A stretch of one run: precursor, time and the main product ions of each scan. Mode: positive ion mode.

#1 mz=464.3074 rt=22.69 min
293.3174 3
310.3468 14
311.3501 29
446.3694 42
447.3357 100
447.9638 3

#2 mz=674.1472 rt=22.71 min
100.0745 18
100.1108 5
128.0689 100
182.1513 14
184.0708 11
210.1458 59
490.3510 5
514.3414 3
547.0479 17
595.3992 7
596.4035 3

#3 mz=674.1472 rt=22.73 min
182.1371 3
184.0256 6
210.0415 100
459.2852 3
460.3813 2
504.4048 3
514.3799 9
516.3253 2
571.3350 2
587.4424 3
589.1384 5
595.4557 23
596.4185 7
612.6934 3
614.2255 36
615.4509 14
616.3404 4
624.3859 2
630.2579 5
638.2988 3
655.7380 8
656.5203 33
657.5590 10

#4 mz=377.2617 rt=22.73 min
95.0846 4
116.0588 2
116.0629 2
117.0082 7
133.0841 4
135.0777 4
137.1304 2
147.0185 43
156.0529 3
156.1369 4
157.9152 3
165.0291 12
165.8052 2
175.0132 8
196.9496 2
223.0477 5
230.7935 2
241.0593 4
251.0428 4
268.2966 5
310.3274 2
321.0242 42
343.3903 2
377.2637 100

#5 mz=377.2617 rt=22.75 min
133.0172 4
156.2026 15
177.1951 4
181.0948 2
195.0858 40
213.2168 3
217.2701 2
218.0291 2
226.1945 3
235.2135 2
237.2136 2
239.1364 2
249.1862 3
251.0934 14
261.1221 3
262.1717 2
271.1295 4
279.0070 2
291.1443 5
293.2228 3
295.0926 3
303.3555 5
315.2354 4
317.0860 6
319.2929 10
321.1138 77
331.0523 9
333.1656 8
333.8871 3
335.2678 5
345.2997 7
346.9321 2
359.1975 39
360.1302 8
368.7885 2
377.2670 100

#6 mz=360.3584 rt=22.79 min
119.0841 82
240.2651 22
242.2807 4
360.3578 100

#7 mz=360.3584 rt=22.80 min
119.0404 60
240.2256 100
242.2379 29
342.2774 5

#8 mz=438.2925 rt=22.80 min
155.0083 3
266.2804 100
284.2908 42
364.2562 11
420.2816 19
438.2917 18

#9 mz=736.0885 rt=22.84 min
99.0428 19
99.0792 12
109.0635 34
127.0736 100
135.0792 2
137.0576 2
155.0681 17
173.0781 6
184.0707 63
185.0740 6
191.1394 4
192.1428 4
508.2708 3
617.0292 10
673.0549 92

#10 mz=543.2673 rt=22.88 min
209.1996 17
215.1970 6
241.1426 5
267.2306 7
269.9962 6
283.2936 27
284.2966 11
297.2977 6
298.1407 10
313.2088 7
318.1653 5
325.3906 6
327.1852 8
339.2957 4
365.2883 5
367.3313 26
368.2885 40
387.3028 5
443.3201 5
458.0190 8
462.9949 7
465.2754 6
480.1595 4
483.5485 11
485.4148 16
487.4319 4
496.3167 12
507.2588 6
508.3416 23
511.3786 18
515.3695 5
525.4463 81
526.2820 100
527.0884 14
531.8271 5
534.3657 9

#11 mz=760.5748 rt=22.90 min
184.0095 100
229.0334 3
267.1580 3
281.0273 11
282.0431 4
283.0494 7
297.2043 5
329.2230 8
429.8442 6
431.0334 7
443.1568 6
496.3647 3
503.3537 4
504.6108 3
505.2597 6
511.3713 3
543.3958 12
547.4463 12
575.5072 21
606.6503 9
619.6702 3
656.5698 4
657.6060 4
662.6864 4
669.3718 3
675.7603 6
676.8383 3
699.4532 4
700.3701 8
701.3103 5
702.5010 3
717.5244 3
724.0881 3
725.3966 3
742.2341 13
743.3826 71

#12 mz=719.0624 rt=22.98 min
99.0428 9
99.0792 5
109.0634 15
127.0736 43
155.0679 5
184.0706 100
185.0742 3
617.0309 6
673.0546 34

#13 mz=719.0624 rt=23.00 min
184.0887 17
577.5950 3
658.1591 3
661.3885 2
662.4080 4
673.0386 82
674.1277 4
701.0093 100
701.6610 10

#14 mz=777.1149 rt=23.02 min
149.0634 18
184.1344 52
346.2209 10
353.2777 11
368.3250 10
404.2385 11
461.1628 9
466.4212 6
495.3063 28
530.4133 12
541.2653 24
559.3878 17
560.3362 22
587.7075 18
596.2460 10
602.3109 13
618.8481 17
634.3680 22
653.6318 9
663.7172 13
678.4731 29
692.4080 71
695.3613 21
697.2992 7
714.5514 11
715.7704 26
717.4462 10
719.4323 52
728.5859 7
731.5327 55
732.5583 11
733.6238 40
748.0138 13
758.6124 100
759.9926 87
760.7784 20

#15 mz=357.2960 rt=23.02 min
95.0839 3
105.0323 4
106.8587 2
115.0374 30
117.0685 3
227.9216 8
237.9152 3
267.9637 13
268.9905 3
282.2748 100
285.0060 4
286.0079 3
287.0025 16
296.2905 93
316.8537 41
326.8486 12
339.2534 2

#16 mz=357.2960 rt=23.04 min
113.1259 7
115.1040 41
123.1372 4
131.0335 3
133.0097 26
159.1624 7
205.1768 4
207.0033 4
211.0742 2
227.1408 11
231.2645 2
237.2851 8
243.2668 2
245.1582 58
256.0810 3
257.1405 5
258.2518 5
265.2598 5
267.2325 10
269.0889 15
282.3499 45
291.3289 2
296.2948 100
297.1721 12
299.0654 12
300.3472 5
312.2170 6
315.2668 4
325.2144 10
329.6925 3
339.2359 54
340.1991 11
348.8467 8

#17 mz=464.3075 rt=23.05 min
155.0081 4
292.2956 100
310.3059 50
390.2714 14
446.2962 25
464.3061 25

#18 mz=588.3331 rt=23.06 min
152.0046 31
219.1712 25
241.1529 8
370.1690 56
588.3326 100

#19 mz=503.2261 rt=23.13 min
117.0081 4
122.0697 100
147.0185 4
321.0242 20
347.0765 3
377.0864 60
382.2722 19
433.1484 14
447.1629 12
460.2453 6
503.2246 58

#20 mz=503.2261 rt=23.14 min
162.9366 11
177.0322 6
221.1175 7
273.7245 9
281.0914 7
335.1255 15
377.0365 100
433.1579 72
445.4285 6
447.0924 37
461.3232 27
493.6835 5
494.8661 6

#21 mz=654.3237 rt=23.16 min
148.0376 5
178.8065 5
209.2102 5
216.2440 6
254.0331 6
307.1562 5
327.9152 6
337.0054 6
413.0278 9
470.1004 8
489.4382 5
525.1578 16
526.1575 14
566.1095 6
569.6647 5
581.2327 100
583.2312 7
637.2963 46

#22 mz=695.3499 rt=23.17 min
184.0711 12
243.0005 5
279.1042 6
342.2294 11
351.2491 7
352.0453 9
367.2118 8
373.2489 18
435.5314 7
489.5909 11
505.3540 21
512.2599 7
546.5136 5
549.4741 15
562.3624 8
565.5750 10
576.5292 6
581.3628 10
582.6271 14
589.8371 27
595.1061 15
607.4022 13
610.4647 100
616.6053 5
621.4441 11
635.3018 11
636.2745 10
637.5759 36
652.8881 8
655.4980 9
659.0354 18
660.6143 5
676.4847 15
677.5662 69
686.8158 37

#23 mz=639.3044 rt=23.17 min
337.0186 3
338.0225 3
339.0247 2
393.0812 4
394.0844 8
395.0860 8
470.1150 3
471.1170 3
525.1696 3
526.1755 16
527.1785 32
582.2377 22
583.2404 100
639.3026 15

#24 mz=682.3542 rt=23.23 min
239.0437 2
337.0184 12
393.0811 21
469.1136 6
525.1718 47
581.2343 100
637.2968 9

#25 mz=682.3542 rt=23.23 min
579.1697 3
627.4891 2
636.8473 13
637.4564 100
665.4818 3

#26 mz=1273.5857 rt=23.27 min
469.0771 4
525.2948 18
581.2692 42
637.3236 100
637.9828 3

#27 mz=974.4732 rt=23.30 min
470.0623 32
581.3612 6
582.2860 11
615.5584 33
637.3908 59
638.4883 65
639.5245 22
640.5066 16
654.5449 28
655.5383 12
656.4513 31
657.3844 51
659.4524 100
677.5858 14
714.6610 15
738.6119 11
756.3658 10
887.5482 62
956.5142 18

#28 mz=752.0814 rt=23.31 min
111.0421 3
114.0900 9
115.0739 57
125.0580 6
143.0683 100
171.0628 19
184.0717 4
222.1832 3
304.2590 13
525.1555 5
605.0291 4
647.0405 8

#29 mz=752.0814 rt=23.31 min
171.0129 12
288.2029 3
304.2350 19
467.1917 4
477.4267 5
498.3421 4
508.4090 7
509.5405 2
553.2508 4
562.0109 4
633.3842 5
636.9248 4
675.4379 4
690.3646 5
697.2959 18
708.4475 4
732.6851 2
734.2224 21
735.1589 100

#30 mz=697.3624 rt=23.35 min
115.0503 3
184.0707 9
211.9348 3
332.1988 3
379.3446 3
393.0836 6
411.3026 3
465.0627 3
469.0918 4
485.2551 3
513.3274 3
525.1695 25
581.2336 100
637.2928 26
659.2819 5

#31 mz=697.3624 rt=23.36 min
361.2881 9
529.4172 26
540.3571 19
543.4415 9
599.5047 30
637.5012 100
639.3993 40
659.5392 59
660.7123 25
681.4045 20
688.9343 40

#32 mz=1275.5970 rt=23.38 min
469.1258 6
470.1532 7
525.1674 5
526.2140 9
527.1746 9
581.3475 22
582.2764 34
583.4090 24
585.3942 3
637.4243 54
638.4158 100
639.4168 48
1258.7511 3

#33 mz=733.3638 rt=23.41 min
184.0686 100
185.0040 12
203.0432 24
266.0904 35
418.2643 58
428.0194 38
435.3464 77
466.4668 19
469.4199 75
543.2439 35
550.5066 15
560.5287 31
604.5286 29
606.7948 56
608.5425 31
631.0592 22
639.2640 41
674.2777 97
675.4751 95
702.0295 32
705.1259 68
714.7963 52
715.7213 71
716.5726 36

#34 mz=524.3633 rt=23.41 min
141.0681 5
159.0784 2
227.0437 4
239.0435 29
283.1058 4
295.1057 4
337.0193 10
393.0813 4
413.0498 10
469.1114 100

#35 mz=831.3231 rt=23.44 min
106.8593 5
118.0175 4
184.0708 100
185.0750 8
195.8445 4
222.2754 4
298.2642 4
331.3021 5
434.5194 4
469.0920 16
526.1532 11
527.1714 8
569.8222 4

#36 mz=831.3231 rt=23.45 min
184.1241 42
490.8619 16
607.4039 11
693.4835 36
744.4247 46
746.3030 28
772.2865 16
773.3462 17
780.0096 98
786.7701 59
787.8868 35
813.7234 100
814.4808 27

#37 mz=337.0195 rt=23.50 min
98.9831 6
107.0480 1
115.0529 1
129.0684 3
131.0840 2
133.0034 2
141.0682 14
147.0788 2
151.0136 22
157.0631 1
159.0785 9
163.0135 28
169.0739 4
175.0132 20
181.0238 5
184.9974 1
187.0131 5
209.0334 2
211.0490 2
221.0333 2
227.0439 18
236.9683 2
239.0437 4
254.9786 4
257.0541 3
260.9890 1
307.0095 2
337.0195 100

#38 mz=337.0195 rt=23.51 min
115.0522 4
131.1366 3
141.0952 62
150.9969 18
158.9709 22
162.9148 100
175.0169 17
181.0150 14
187.0239 6
193.0072 2
211.0555 7
221.0450 15
227.0931 19
238.9815 41
255.0704 26
257.0384 8
307.0079 22
319.1424 5

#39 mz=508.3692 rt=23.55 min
104.0883 49
232.1701 33
421.0436 75
424.1913 85
447.2260 100
490.4470 63

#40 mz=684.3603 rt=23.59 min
149.0428 9
184.0709 18
221.0817 13
223.0576 4
225.0379 6
239.0880 5
281.0476 5
299.0574 8
315.3642 3
316.6735 3
331.8936 3
338.0204 3
341.0129 27
355.0651 27
359.0243 29
376.8570 3
400.9862 3
429.0829 30
470.0759 3
525.1514 9
526.1589 6
527.1805 5
569.3991 10
581.2219 6
582.2372 31
583.2406 73
638.2955 12
639.3030 100

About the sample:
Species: Homo sapiens
MS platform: LTQ Orbitrap Velos
Strain: Calu-3
Extract: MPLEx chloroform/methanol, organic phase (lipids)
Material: cultured lung cells, lipid extract
Method: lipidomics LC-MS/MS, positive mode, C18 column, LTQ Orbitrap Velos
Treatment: pandemic H1N1 influenza virus (Cal04)
Time: 7 h
Dataset: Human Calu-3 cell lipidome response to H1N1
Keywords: omics, lipidomics, H7N9
